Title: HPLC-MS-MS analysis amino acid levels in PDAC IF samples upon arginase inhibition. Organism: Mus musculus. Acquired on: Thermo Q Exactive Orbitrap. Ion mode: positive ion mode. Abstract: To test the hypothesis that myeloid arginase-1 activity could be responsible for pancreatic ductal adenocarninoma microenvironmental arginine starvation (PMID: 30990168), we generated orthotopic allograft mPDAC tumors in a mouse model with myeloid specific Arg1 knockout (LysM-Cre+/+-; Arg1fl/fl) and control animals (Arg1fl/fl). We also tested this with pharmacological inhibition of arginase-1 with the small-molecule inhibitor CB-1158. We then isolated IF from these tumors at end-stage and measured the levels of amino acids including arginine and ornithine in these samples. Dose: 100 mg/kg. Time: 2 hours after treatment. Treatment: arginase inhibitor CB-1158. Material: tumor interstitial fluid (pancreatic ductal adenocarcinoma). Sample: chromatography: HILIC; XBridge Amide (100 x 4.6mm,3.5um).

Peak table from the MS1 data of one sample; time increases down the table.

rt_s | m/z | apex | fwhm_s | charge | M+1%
610 | 267.9929 | 2.2e5 | 20 | - | -
610 | 350.9178 | 2.0e5 | 27 | - | -
610 | 480.9256 | 9.4e4 | 13 | - | -
610 | 349.9956 | 9.2e4 | 16 | - | -
610 | 130.9576 | 8.7e4 | 26 | - | -
610 | 216.9844 | 8.2e4 | 23 | - | -
610 | 253.0245 | 8.0e4 | 7 | - | -
610 | 67.0417 | 8.0e4 | 39 | - | -
610 | 77.0912 | 7.5e4 | 105 | - | -
610 | 366.9499 | 7.3e4 | 6 | - | -
610 | 360.9466 | 6.8e4 | 11 | - | -
612 | 250.9488 | 7.8e5 | 17 | - | -
612 | 289.9748 | 5.7e5 | 19 | - | -
612 | 268.9148 | 3.9e5 | 20 | - | -
612 | 75.0569 | 3.5e5 | 6 | - | -
612 | 472.9391 | 2.4e5 | 17 | - | -
612 | 129.9567 | 1.8e5 | 30 | - | -
612 | 286.9514 | 1.6e5 | 37 | - | -
612 | 324.9071 | 1.4e5 | 17 | - | -
612 | 427.0940 | 1.4e5 | 14 | - | -
612 | 272.9568 | 1.2e5 | 16 | - | -
612 | 171.0211 | 1.2e5 | 7 | - | -
612 | 414.9542 | 9.5e4 | 13 | - | -
612 | 449.0756 | 8.3e4 | 14 | - | -
612 | 432.9202 | 8.0e4 | 11 | - | -
612 | 178.9248 | 7.9e4 | 26 | - | -
612 | 406.9098 | 5.9e4 | 10 | - | -
613 | 210.9561 | 5.1e5 | 20 | - | -
613 | 376.9410 | 3.3e5 | 16 | - | -
613 | 296.0654 | 2.7e5 | 6 | - | -
613 | 202.9432 | 2.6e5 | 19 | - | -
613 | 294.9383 | 2.5e5 | 12 | - | -
613 | 280.0914 | 2.3e5 | 9 | - | -
613 | 316.9201 | 1.8e5 | 13 | - | -
613 | 329.9668 | 1.6e5 | 16 | - | -
613 | 398.9228 | 1.4e5 | 19 | - | -
613 | 250.1776 | 1.1e5 | 7 | - | -
613 | 375.0972 | 9.5e4 | 7 | - | -
613 | 302.9733 | 8.6e4 | 24 | - | -
613 | 99.0552 | 6.4e4 | 81 | - | -
613 | 387.9512 | 5.4e4 | 12 | - | -
613 | 288.9302 | 4.7e4 | 13 | - | -
615 | 265.1112 | 1.9e5 | 9 | - | -
615 | 266.9226 | 1.9e5 | 19 | - | -
615 | 146.9253 | 1.8e5 | 25 | - | -
615 | 167.0580 | 1.5e5 | 4 | - | -
615 | 134.0687 | 1.2e5 | 12 | - | -
615 | 234.9173 | 1.1e5 | 19 | - | -
615 | 152.0219 | 1.1e5 | 28 | - | -
615 | 209.0514 | 1.0e5 | 20 | - | -
615 | 270.9119 | 9.2e4 | 13 | - | -
615 | 204.9403 | 9.0e4 | 14 | - | -
615 | 296.9176 | 7.4e4 | 10 | - | -
615 | 151.0842 | 7.4e4 | 9 | - | -
615 | 120.9402 | 6.9e4 | 16 | - | -
615 | 351.9750 | 6.0e4 | 16 | - | -
615 | 120.9616 | 4.4e4 | 19 | - | -
616 | 126.1024 | 6.0e5 | 12 | - | -
616 | 305.9484 | 1.6e5 | 28 | - | -
616 | 284.8885 | 1.2e5 | 19 | - | -
616 | 258.9355 | 1.1e5 | 20 | - | -
616 | 187.0696 | 9.3e4 | 19 | - | -
616 | 310.9122 | 8.3e4 | 16 | - | -
616 | 200.0408 | 5.2e4 | 10 | - | -
616 | 270.8941 | 4.6e4 | 10 | - | -
616 | 219.9463 | 4.1e4 | 15 | - | -
618 | 205.0346 | 6.3e5 | 31 | - | -
618 | 183.9744 | 2.5e5 | 20 | - | -
618 | 249.0450 | 2.2e5 | 51 | - | -
618 | 168.9458 | 2.0e5 | 19 | - | -
618 | 226.9301 | 1.9e5 | 18 | - | -
618 | 227.0163 | 1.4e5 | 10 | - | -
618 | 262.9065 | 1.4e5 | 19 | - | -
618 | 218.9171 | 1.1e5 | 19 | - | -
618 | 243.9485 | 1.0e5 | 25 | - | -
618 | 304.0071 | 9.4e4 | 19 | - | -
618 | 392.9151 | 9.0e4 | 12 | - | -
618 | 153.0631 | 8.8e4 | 29 | - | -
618 | 226.9042 | 8.0e4 | 16 | - | -
618 | 376.3411 | 7.7e4 | 143 | - | -
618 | 80.9537 | 7.2e4 | 35 | - | -
618 | 313.9357 | 6.6e4 | 10 | - | -
618 | 223.0744 | 5.6e4 | 18 | - | -
618 | 332.8940 | 5.4e4 | 13 | - | -
618 | 244.8704 | 4.8e4 | 10 | - | -
618 | 227.1750 | 4.1e4 | 57 | - | -
618 | 137.0708 | 4.1e4 | 88 | - | -
618 | 192.0394 | 3.6e4 | 18 | - | -
619 | 262.9812 | 7.2e5 | 39 | 1 | 7
619 | 247.9643 | 1.3e5 | 16 | - | -
619 | 186.9120 | 1.2e5 | 20 | - | -
619 | 360.9575 | 1.0e5 | 28 | - | -
619 | 245.0377 | 8.5e4 | 28 | - | -
619 | 442.9606 | 7.8e4 | 18 | - | -
619 | 202.8857 | 6.9e4 | 30 | - | -
619 | 323.0018 | 6.3e4 | 12 | - | -
619 | 227.0998 | 4.9e4 | 10 | - | -
621 | 78.9556 | 8.4e5 | 45 | - | -
621 | 95.0603 | 4.3e5 | 80 | - | -
621 | 180.9037 | 3.2e5 | 33 | - | -
621 | 241.0308 | 2.1e5 | 37 | - | -
621 | 122.9453 | 1.9e5 | 48 | - | -
621 | 184.9196 | 1.2e5 | 25 | - | -
621 | 217.1043 | 1.1e5 | 85 | - | -
621 | 265.9306 | 9.0e4 | 15 | - | -
621 | 250.8914 | 6.4e4 | 18 | - | -
621 | 169.0969 | 4.6e4 | 96 | - | -
621 | 364.8356 | 4.5e4 | 10 | - | -
621 | 220.9142 | 3.7e4 | 15 | - | -
621 | 240.0153 | 3.6e4 | 39 | - | -
622 | 205.1180 | 1.4e5 | 13 | - | -
622 | 337.8984 | 1.0e5 | 12 | - | -
622 | 113.0837 | 4.9e4 | 10 | - | -
622 | 298.1368 | 4.4e4 | 28 | - | -
623 | 142.0215 | 5.1e4 | 10 | - | -
625 | 160.9012 | 4.5e5 | 42 | - | -
625 | 143.1177 | 6.5e4 | 19 | - | -
625 | 354.9250 | 6.4e4 | 12 | - | -
625 | 242.8781 | 4.9e4 | 27 | - | -
625 | 183.1127 | 4.7e4 | 101 | - | -
625 | 359.8796 | 4.5e4 | 9 | - | -
625 | 240.9993 | 3.7e4 | 57 | - | -
626 | 201.9639 | 7.0e5 | 37 | - | -
626 | 223.9458 | 3.7e5 | 30 | - | -
626 | 180.9782 | 2.2e5 | 58 | - | -
626 | 327.0086 | 9.7e4 | 27 | - | -
626 | 348.9904 | 6.7e4 | 24 | - | -
626 | 162.8993 | 6.6e4 | 37 | - | -
626 | 142.0203 | 6.1e4 | 27 | - | -
626 | 181.1195 | 5.3e4 | 72 | - | -
626 | 263.9383 | 5.1e4 | 12 | - | -
626 | 206.0272 | 5.1e4 | 43 | - | -
626 | 321.9222 | 5.0e4 | 37 | - | -
626 | 203.9619 | 4.9e4 | 34 | - | -
626 | 281.9043 | 4.0e4 | 25 | - | -
626 | 170.0574 | 3.8e4 | 46 | - | -
626 | 238.9367 | 3.6e4 | 29 | - | -
626 | 220.0707 | 3.4e4 | 18 | - | -
626 | 286.9419 | 3.2e4 | 24 | - | -
626 | 318.9471 | 3.1e4 | 39 | - | -
628 | 166.0124 | 3.9e4 | 15 | - | -
631 | 283.9666 | 1.2e5 | 34 | - | -
632 | 158.9218 | 2.7e5 | 85 | - | -
632 | 305.0267 | 1.2e5 | 34 | - | -
632 | 261.1306 | 8.4e4 | 60 | - | -
632 | 239.9197 | 6.0e4 | 40 | - | -
632 | 259.9225 | 5.8e4 | 27 | - | -
632 | 261.9762 | 4.0e4 | 35 | - | -
632 | 181.9804 | 3.7e4 | 42 | - | -
632 | 299.9404 | 3.3e4 | 44 | - | -
632 | 136.9141 | 3.1e4 | 16 | - | -
634 | 200.8937 | 3.4e4 | 30 | - | -
635 | 179.9821 | 4.4e5 | 56 | - | -
635 | 198.0885 | 5.7e4 | 48 | - | -
637 | 96.9217 | 5.1e5 | 99 | - | -
637 | 156.0766 | 3.3e5 | 66 | - | -
637 | 278.9550 | 2.1e5 | 59 | - | -
637 | 188.1754 | 2.0e5 | 99 | - | -
637 | 143.0296 | 1.7e5 | 49 | - | -
637 | 283.0450 | 1.5e5 | 33 | - | -
637 | 160.1330 | 1.5e5 | 59 | - | -
637 | 98.9186 | 1.4e5 | 96 | - | -
637 | 304.1609 | 1.1e5 | 15 | - | -
637 | 310.0396 | 9.8e4 | 27 | - | -
637 | 184.0627 | 8.8e4 | 26 | - | -
637 | 196.8775 | 7.5e4 | 82 | - | -
637 | 144.0304 | 6.0e4 | 47 | - | -
637 | 142.0320 | 5.7e4 | 48 | - | -
637 | 285.9951 | 4.9e4 | 30 | - | -
637 | 303.0023 | 3.3e4 | 41 | - | -
638 | 165.0878 | 4.7e5 | 62 | - | -
638 | 228.0368 | 3.9e5 | 35 | - | -
638 | 288.0578 | 2.0e5 | 33 | - | -
638 | 262.1394 | 5.8e4 | 17 | - | -
638 | 142.0216 | 5.5e4 | 20 | - | -
640 | 162.1122 | 1.9e5 | 91 | - | -
640 | 276.1549 | 1.8e5 | 16 | - | -
640 | 93.0649 | 4.2e4 | 89 | - | -
640 | 301.9690 | 3.9e4 | 59 | - | -
642 | 259.9605 | 4.1e4 | 70 | - | -
642 | 266.0106 | 3.4e4 | 56 | - | -
643 | 326.0134 | 1.0e5 | 50 | - | -
643 | 264.0135 | 9.3e4 | 64 | - | -
643 | 137.1072 | 3.2e4 | 74 | - | -
643 | 105.0675 | 3.2e4 | 32 | - | -
644 | 244.0108 | 2.7e5 | 52 | - | -
644 | 304.0315 | 1.2e5 | 50 | - | -
644 | 473.2634 | 1.1e5 | 12 | - | -
644 | 132.0768 | 7.5e4 | 59 | - | -
644 | 130.0497 | 6.1e4 | 98 | - | -
644 | 142.0206 | 5.5e4 | 44 | - | -
644 | 434.3119 | 5.0e4 | 14 | - | -
644 | 184.0451 | 4.5e4 | 27 | - | -
646 | 217.9378 | 9.5e4 | 50 | - | -
646 | 348.0693 | 8.2e4 | 85 | - | -
646 | 281.0206 | 7.2e4 | 50 | - | -
646 | 369.0554 | 5.9e4 | 39 | - | -
647 | 280.0964 | 3.6e4 | 80 | - | -
647 | 151.0863 | 3.3e4 | 67 | - | -
649 | 184.0643 | 1.7e5 | 21 | - | -
649 | 139.1229 | 3.4e4 | 59 | - | -
649 | 173.0210 | 3.2e4 | 77 | - | -
651 | 325.0917 | 1.5e5 | 49 | - | -
651 | 393.2850 | 1.1e5 | 152 | - | -
651 | 148.0602 | 9.7e4 | 88 | - | -
651 | 341.9871 | 5.8e4 | 68 | - | -
651 | 385.0296 | 3.7e4 | 40 | - | -
651 | 418.2425 | 3.6e4 | 89 | - | -
651 | 181.0968 | 3.5e4 | 73 | - | -
651 | 342.0615 | 3.3e4 | 59 | - | -
651 | 185.1647 | 3.2e4 | 49 | - | -
652 | 347.0735 | 1.3e5 | 41 | - | -
652 | 184.0841 | 6.8e4 | 66 | - | -
652 | 243.0989 | 6.6e4 | 86 | - | -
652 | 364.0436 | 5.5e4 | 63 | - | -
652 | 184.0587 | 3.5e4 | 18 | - | -
652 | 404.1745 | 3.5e4 | 18 | - | -
652 | 363.0477 | 3.3e4 | 49 | - | -
657 | 142.0217 | 4.1e4 | 20 | - | -
658 | 89.0708 | 3.5e4 | 33 | - | -
660 | 399.1435 | 1.9e5 | 26 | 1 | 17
660 | 286.2484 | 1.7e5 | 73 | - | -
660 | 367.1384 | 1.7e5 | 44 | - | -
660 | 242.6416 | 1.4e5 | 17 | 2 | 27
660 | 323.0672 | 6.8e4 | 65 | - | -
660 | 484.2755 | 5.6e4 | 17 | - | -
660 | 259.9848 | 5.4e4 | 61 | - | -
660 | 186.0576 | 4.6e4 | 77 | - | -
660 | 172.1330 | 4.5e4 | 92 | - | -
660 | 351.1573 | 3.9e4 | 55 | - | -
661 | 184.0648 | 2.0e5 | 32 | - | -
661 | 224.0270 | 1.3e5 | 76 | - | -
661 | 124.9996 | 5.0e4 | 68 | - | -
661 | 247.2093 | 3.7e4 | 80 | - | -
663 | 185.0705 | 7.6e4 | 70 | - | -
664 | 389.1204 | 5.7e4 | 47 | - | -
664 | 172.1190 | 4.6e4 | 82 | - | -
666 | 75.0570 | 4.3e5 | 91 | - | -
666 | 164.0737 | 1.9e5 | 23 | - | -
666 | 184.0816 | 1.8e5 | 74 | - | -
666 | 223.0322 | 9.5e4 | 79 | - | -
666 | 218.9838 | 4.8e4 | 66 | - | -
666 | 395.1947 | 3.6e4 | 67 | - | -
666 | 281.9846 | 3.4e4 | 59 | - | -
667 | 184.0652 | 1.8e5 | 41 | - | -
667 | 184.0797 | 1.8e5 | 35 | - | -
667 | 149.0706 | 5.1e4 | 111 | - | -
667 | 146.1174 | 4.9e4 | 77 | - | -
667 | 139.1226 | 4.2e4 | 80 | - | -
667 | 184.1652 | 4.0e4 | 44 | - | -
669 | 244.1903 | 3.6e4 | 73 | - | -
670 | 279.9874 | 8.6e4 | 61 | - | -
670 | 114.8925 | 8.5e4 | 50 | - | -
670 | 184.0873 | 4.3e4 | 50 | - | -
670 | 141.1021 | 4.0e4 | 88 | - | -
670 | 200.1641 | 3.9e4 | 99 | - | -
670 | 110.0712 | 3.6e4 | 89 | - | -
670 | 207.1236 | 3.1e4 | 79 | - | -
672 | 127.1228 | 1.4e5 | 64 | - | -
672 | 282.0408 | 9.9e4 | 58 | - | -
676 | 176.8750 | 5.3e4 | 74 | - | -
680 | 196.9521 | 9.9e4 | 73 | - | -
680 | 116.1069 | 8.5e4 | 83 | - | -
681 | 124.0868 | 3.3e5 | 82 | - | -
681 | 262.0503 | 7.9e4 | 56 | - | -
683 | 434.8911 | 9.2e4 | 14 | - | -
683 | 337.1456 | 4.7e4 | 79 | - | -
683 | 98.9748 | 4.3e4 | 98 | - | -
683 | 417.8645 | 3.4e4 | 9 | - | -
683 | 89.0708 | 3.3e4 | 46 | - | -
683 | 297.9905 | 3.2e4 | 44 | - | -
687 | 149.1283 | 1.8e5 | 17 | - | -
687 | 221.1491 | 3.3e4 | 27 | - | -
689 | 237.9785 | 2.4e5 | 70 | - | -
689 | 206.0769 | 6.7e4 | 89 | - | -
689 | 167.0482 | 5.6e4 | 82 | - | -
689 | 179.9943 | 4.1e4 | 68 | - | -
689 | 200.0419 | 3.2e4 | 65 | - | -
690 | 140.0017 | 5.5e5 | 193 | - | -
690 | 117.1133 | 2.2e5 | 64 | - | -
690 | 184.0663 | 1.4e5 | 15 | - | -
690 | 199.0009 | 6.3e4 | 73 | - | -
690 | 225.1317 | 3.7e4 | 17 | - | -
690 | 279.0048 | 3.3e4 | 64 | - | -
690 | 197.9605 | 3.2e4 | 73 | - | -
690 | 422.1943 | 3.2e4 | 52 | - | -
692 | 153.0900 | 2.7e5 | 64 | - | -
692 | 155.0869 | 8.0e4 | 67 | - | -
693 | 158.0121 | 1.1e5 | 89 | - | -
693 | 324.1577 | 4.4e4 | 63 | - | -
695 | 473.2636 | 8.3e4 | 27 | - | -
695 | 294.9288 | 4.2e4 | 67 | - | -
695 | 302.2431 | 4.1e4 | 67 | - | -
695 | 166.0511 | 3.8e4 | 77 | - | -
695 | 181.0366 | 3.5e4 | 17 | - | -
695 | 434.3113 | 3.4e4 | 23 | - | -
695 | 132.1210 | 3.2e4 | 70 | - | -
696 | 176.1390 | 5.7e4 | 17 | - | -
696 | 83.0629 | 3.3e4 | 37 | - | -
701 | 204.1471 | 7.7e4 | 10 | - | -
701 | 204.2203 | 3.4e4 | 18 | - | -
702 | 140.0974 | 2.8e5 | 19 | - | -
704 | 122.1087 | 1.9e5 | 10 | - | -
704 | 190.1375 | 8.1e4 | 29 | - | -
704 | 298.0962 | 7.5e4 | 42 | - | -
704 | 383.1106 | 5.6e4 | 16 | - | -
704 | 170.0923 | 5.5e4 | 32 | - | -
704 | 129.0657 | 5.2e4 | 10 | - | -
704 | 143.0814 | 4.7e4 | 88 | - | -
704 | 273.9778 | 4.7e4 | 82 | - | -
704 | 210.2665 | 4.1e4 | 12 | - | -
704 | 245.1145 | 3.8e4 | 133 | - | -
704 | 60.0576 | 3.5e4 | 80 | - | -
704 | 130.1419 | 3.3e4 | 18 | - | -
704 | 433.3303 | 3.3e4 | 76 | - | -
705 | 168.1389 | 8.2e4 | 24 | - | -
707 | 70.0651 | 5.5e5 | 12 | - | -
707 | 140.0447 | 4.7e5 | 12 | - | -
707 | 238.0755 | 2.3e5 | 35 | - | -
707 | 216.0193 | 1.9e5 | 32 | - | -
707 | 122.0764 | 1.6e5 | 13 | - | -
707 | 163.1327 | 9.2e4 | 105 | - | -
707 | 303.1082 | 8.4e4 | 16 | - | -
707 | 219.0812 | 7.1e4 | 47 | - | -
707 | 175.1438 | 6.0e4 | 15 | - | -
707 | 77.0267 | 5.6e4 | 7 | - | -
707 | 116.0664 | 4.8e4 | 26 | - | -
707 | 320.0041 | 4.3e4 | 15 | - | -
707 | 133.0397 | 4.3e4 | 16 | - | -
707 | 158.1175 | 4.2e4 | 91 | - | -
707 | 260.0663 | 3.8e4 | 25 | - | -
708 | 122.0890 | 6.2e5 | 25 | - | -
708 | 140.1697 | 5.2e5 | 12 | - | -
708 | 140.0885 | 4.2e5 | 15 | - | -
708 | 129.1384 | 4.1e5 | 98 | - | -
708 | 205.1542 | 2.8e5 | 34 | - | -
708 | 122.1090 | 2.3e5 | 22 | - | -
708 | 198.1607 | 2.3e5 | 32 | - | -
708 | 199.1425 | 1.8e5 | 23 | - | -
708 | 122.1355 | 1.8e5 | 23 | - | -
708 | 339.1455 | 1.6e5 | 16 | - | -
708 | 122.0714 | 1.5e5 | 23 | - | -
708 | 361.1280 | 1.3e5 | 22 | - | -
708 | 122.1213 | 1.3e5 | 25 | - | -
708 | 317.1548 | 1.2e5 | 22 | - | -
708 | 139.3354 | 1.2e5 | 7 | - | -
708 | 377.1755 | 1.1e5 | 15 | - | -
708 | 279.6855 | 9.3e4 | 15 | - | -
708 | 399.1666 | 8.4e4 | 15 | - | -
708 | 242.1258 | 7.8e4 | 19 | - | -
708 | 298.0219 | 7.6e4 | 19 | - | -
708 | 214.6465 | 7.5e4 | 25 | - | -
708 | 359.1481 | 6.7e4 | 19 | - | -
708 | 180.0617 | 6.6e4 | 18 | - | -
708 | 276.0313 | 6.4e4 | 48 | - | -
708 | 193.0347 | 6.3e4 | 38 | - | -
708 | 133.1331 | 6.3e4 | 22 | - | -
708 | 341.0640 | 6.3e4 | 12 | - | -
708 | 301.1515 | 6.2e4 | 13 | - | -
708 | 421.1484 | 5.7e4 | 13 | - | -
708 | 449.2443 | 5.6e4 | 19 | - | -
708 | 105.0657 | 5.4e4 | 79 | - | -
708 | 133.1542 | 5.3e4 | 19 | - | -
708 | 301.1775 | 4.4e4 | 15 | - | -
708 | 184.1802 | 4.1e4 | 94 | - | -
708 | 338.1425 | 4.0e4 | 10 | - | -
708 | 159.0915 | 3.9e4 | 80 | - | -
708 | 297.1120 | 3.2e4 | 22 | - | -
708 | 372.3460 | 3.2e4 | 7 | - | -
710 | 323.1728 | 8.4e5 | 19 | 1 | 7
710 | 162.0896 | 8.1e5 | 26 | - | -
710 | 279.1020 | 7.0e5 | 32 | 1 | 7
710 | 121.0873 | 5.8e5 | 19 | - | -
710 | 124.0886 | 3.0e5 | 26 | - | -
710 | 211.2728 | 2.2e5 | 92 | - | -
710 | 281.1264 | 2.1e5 | 23 | - | -
710 | 456.2550 | 1.8e5 | 22 | - | -
710 | 74.0721 | 1.7e5 | 34 | - | -
710 | 345.1540 | 1.3e5 | 25 | - | -
710 | 278.2044 | 1.3e5 | 15 | - | -
710 | 428.2859 | 1.0e5 | 19 | - | -
710 | 222.0980 | 1.0e5 | 34 | - | -
710 | 177.0604 | 1.0e5 | 13 | - | -
710 | 419.3147 | 9.6e4 | 114 | - | -
710 | 316.1615 | 9.3e4 | 26 | - | -
710 | 260.1076 | 7.8e4 | 47 | - | -
710 | 478.2367 | 7.4e4 | 22 | - | -
710 | 171.0527 | 6.6e4 | 18 | - | -
710 | 155.0786 | 6.3e4 | 35 | - | -
710 | 138.1153 | 4.1e4 | 10 | - | -
710 | 319.0822 | 3.7e4 | 15 | - | -
710 | 301.0836 | 3.6e4 | 16 | - | -
710 | 339.1361 | 3.5e4 | 22 | - | -
710 | 276.0399 | 3.2e4 | 15 | - | -
711 | 200.0454 | 7.2e5 | 34 | - | -
711 | 272.1974 | 2.3e5 | 20 | - | -
711 | 134.0938 | 1.4e5 | 25 | - | -
711 | 163.1108 | 1.3e5 | 20 | - | -
711 | 301.1897 | 9.3e4 | 18 | - | -
711 | 375.1221 | 8.5e4 | 22 | - | -
